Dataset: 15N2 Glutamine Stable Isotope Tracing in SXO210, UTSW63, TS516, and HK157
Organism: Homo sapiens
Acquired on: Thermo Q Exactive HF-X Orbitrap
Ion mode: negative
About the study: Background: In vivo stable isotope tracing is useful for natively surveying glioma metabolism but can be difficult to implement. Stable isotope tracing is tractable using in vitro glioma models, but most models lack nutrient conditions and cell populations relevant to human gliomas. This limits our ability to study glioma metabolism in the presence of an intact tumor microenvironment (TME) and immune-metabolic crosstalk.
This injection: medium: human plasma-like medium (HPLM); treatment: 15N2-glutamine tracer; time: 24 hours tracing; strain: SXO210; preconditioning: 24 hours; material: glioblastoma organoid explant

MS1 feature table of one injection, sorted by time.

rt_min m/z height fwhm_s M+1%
8.47 107.036 3.4e5 7 -
8.47 91.030 3.1e5 11 -
8.47 228.049 2.8e5 9 -
8.47 320.011 2.3e5 15 -
8.47 120.057 2.3e5 8 -
8.47 95.025 2.2e5 10 -
8.47 163.062 2.0e5 16 -
8.47 169.025 1.9e5 9 -
8.47 86.025 1.7e5 11 -
8.47 359.045 1.7e5 10 -
8.47 118.041 1.6e5 15 -
8.47 92.025 1.5e5 7 -
8.47 390.993 1.4e5 6 -
8.47 300.490 1.3e5 18 -
8.47 123.020 1.1e5 26 -
8.47 535.050 1.1e5 9 -
8.47 327.997 1.0e5 10 -
8.49 146.050 4.0e5 3 -
8.49 129.019 2.7e5 15 -
8.49 334.055 1.9e5 11 -
8.49 250.019 1.5e5 9 -
8.51 126.017 6.0e5 147 -
8.51 165.027 4.4e5 31 -
8.51 273.086 1.3e5 13 -
8.51 242.985 1.2e5 43 -
8.51 158.989 9.1e4 24 -
8.52 87.045 5.9e5 238 -
8.52 329.097 5.4e5 8 -
8.52 353.066 3.7e5 10 -
8.52 160.024 3.0e5 6 -
8.52 165.579 1.2e5 21 -
8.52 94.030 1.0e5 7 -
8.52 264.035 1.0e5 7 -
8.52 170.997 9.5e4 9 -
8.52 241.012 8.3e4 8 -
8.54 116.072 1.0e6 8 -
8.54 351.078 3.0e5 9 -
8.54 343.112 2.8e5 7 -
8.54 367.052 2.5e5 7 -
8.54 389.034 2.0e5 7 -
8.54 345.070 1.9e5 7 -
8.54 98.061 1.7e5 7 -
8.54 158.082 1.7e5 7 -
8.54 511.109 1.5e5 6 -
8.54 373.060 1.5e5 8 -
8.54 224.054 1.1e5 7 -
8.54 140.072 1.0e5 10 -
8.54 527.083 9.1e4 6 -
8.54 143.047 8.1e4 7 -
8.54 145.062 8.1e4 14 -
8.54 112.004 7.9e4 13 -
8.54 131.071 6.9e4 10 -
8.54 202.126 6.7e4 5 -
8.56 225.253 4.7e5 20 -
8.56 365.094 2.7e5 10 -
8.56 381.068 2.1e5 6 -
8.56 212.075 1.7e5 46 -
8.58 198.017 7.8e5 8 -
8.58 121.054 6.0e5 17 -
8.58 165.006 3.7e5 8 -
8.58 403.050 3.1e5 6 -
8.58 387.076 2.4e5 7 -
8.58 280.020 2.0e5 8 -
8.58 239.060 1.9e5 23 -
8.58 231.018 1.4e5 14 -
8.58 126.019 1.2e5 16 -
8.58 112.040 1.2e5 25 -
8.58 121.021 9.4e4 18 -
8.58 127.001 8.8e4 8 -
8.58 292.891 7.9e4 9 -
8.58 233.155 7.8e4 7 -
8.58 419.024 7.6e4 6 -
8.58 89.040 6.3e4 7 -
8.60 133.027 2.5e5 6 -
8.60 264.046 1.8e5 8 -
8.60 251.070 1.6e5 6 -
8.60 154.013 9.8e4 10 -
8.62 165.003 4.1e5 7 -
8.62 160.064 3.5e5 6 -
8.62 110.025 1.5e5 52 -
8.62 428.026 1.3e5 5 -
8.62 121.018 1.3e5 11 -
8.62 135.045 1.0e5 22 -
8.62 134.047 9.4e4 18 -
8.62 487.100 7.6e4 6 -
8.62 157.006 7.5e4 27 -
8.62 138.987 7.0e4 9 -
8.64 77.040 4.6e5 5 -
8.64 258.921 3.5e5 16 -
8.64 218.067 2.1e5 8 -
8.64 158.970 2.0e5 34 -
8.64 121.037 1.2e5 27 -
8.64 416.962 9.6e4 7 -
8.64 254.961 9.3e4 10 -
8.64 164.035 8.3e4 10 -
8.64 112.015 5.4e4 9 -
8.66 366.986 2.5e5 9 -
8.66 92.975 1.3e5 24 -
8.66 99.020 8.8e4 9 -
8.66 127.040 8.1e4 8 -
8.66 350.040 8.1e4 11 -
8.66 299.026 7.3e4 8 -
8.66 123.009 6.2e4 9 -
8.68 351.012 4.2e5 13 -
8.68 276.931 1.4e5 18 -
8.68 340.924 1.3e5 9 -
8.68 84.991 1.0e5 30 -
8.68 140.986 8.3e4 11 -
8.68 89.009 6.4e4 14 -
8.70 215.067 6.2e5 10 -
8.70 291.083 2.1e5 22 -
8.70 166.063 2.0e5 6 -
8.70 269.004 1.5e5 15 -
8.70 276.098 1.4e5 7 -
8.70 86.025 1.2e5 31 -
8.70 173.045 1.1e5 16 -
8.70 210.931 1.1e5 11 -
8.70 103.040 9.1e4 13 -
8.70 247.022 7.6e4 10 -
8.70 168.989 7.5e4 14 -
8.71 121.005 7.7e5 15 -
8.71 77.040 6.4e5 18 -
8.71 187.001 3.3e5 14 -
8.71 90.971 1.6e5 11 -
8.71 333.023 1.1e5 11 -
8.71 164.148 1.1e5 55 -
8.71 108.021 9.9e4 8 -
8.71 99.045 7.0e4 7 -
8.71 237.049 6.9e4 6 -
8.71 141.056 6.8e4 8 -
8.73 147.946 1.6e5 25 -
8.73 284.978 1.3e5 13 -
8.73 174.955 1.3e5 14 -
8.73 188.060 1.2e5 9 -
8.73 262.955 1.2e5 8 -
8.73 94.995 1.0e5 17 -
8.73 171.066 9.5e4 77 -
8.73 309.171 7.2e4 14 -
8.75 353.028 5.4e5 11 22
8.75 232.924 4.2e5 11 -
8.75 313.053 2.3e5 16 -
8.75 163.004 1.2e5 15 -
8.75 257.925 8.9e4 11 -
8.75 116.972 8.3e4 17 -
8.77 98.025 3.2e5 190 -
8.77 189.053 2.7e5 10 -
8.77 102.064 1.6e5 7 -
8.77 144.066 1.4e5 15 -
8.77 77.821 5.9e4 43 -
8.79 165.033 4.7e5 10 -
8.79 225.253 4.2e5 21 -
8.79 83.025 4.0e5 7 -
8.79 145.050 2.9e5 10 -
8.79 123.034 2.0e5 32 -
8.79 123.056 1.6e5 19 -
8.79 110.036 1.3e5 15 -
8.79 223.020 1.3e5 24 -
8.79 281.248 1.2e5 21 -
8.79 165.897 1.0e5 30 -
8.79 155.037 9.7e4 41 -
8.79 135.031 9.4e4 6 -
8.79 202.975 9.2e4 16 -
8.81 165.024 9.9e5 25 -
8.81 111.020 2.5e5 162 -
8.81 99.020 1.1e5 8 -
8.81 185.118 1.1e5 33 -
8.83 301.046 4.7e5 18 -
8.83 119.059 1.6e5 34 -
8.83 319.992 1.3e5 13 -
8.83 269.212 1.1e5 8 -
8.85 222.015 8.0e5 13 -
8.85 217.989 5.5e5 9 -
8.85 166.054 5.2e5 40 -
8.85 281.031 1.7e5 9 -
8.85 165.579 1.5e5 23 -
8.85 258.038 1.5e5 6 -
8.85 313.081 1.4e5 7 -
8.85 300.491 1.2e5 30 -
8.85 164.462 1.2e5 18 -
8.85 111.009 1.1e5 22 -
8.85 124.004 9.7e4 68 -
8.85 97.029 8.7e4 29 -
8.85 242.176 7.6e4 8 -
8.87 320.075 6.0e5 8 -
8.87 282.033 5.4e5 11 -
8.87 225.061 4.1e5 11 -
8.87 360.011 3.9e5 11 -
8.87 303.013 3.6e5 9 -
8.87 295.966 2.7e5 10 -
8.87 217.003 2.4e5 44 -
8.87 304.018 2.2e5 11 -
8.87 132.057 2.0e5 9 -
8.87 107.036 1.5e5 9 -
8.87 438.984 1.3e5 13 -
8.87 318.987 1.2e5 10 -
8.87 180.062 1.1e5 7 -
8.87 119.032 1.0e5 63 -
8.87 334.007 7.4e4 6 -
8.87 100.346 6.2e4 17 -
8.89 366.109 1.0e6 7 -
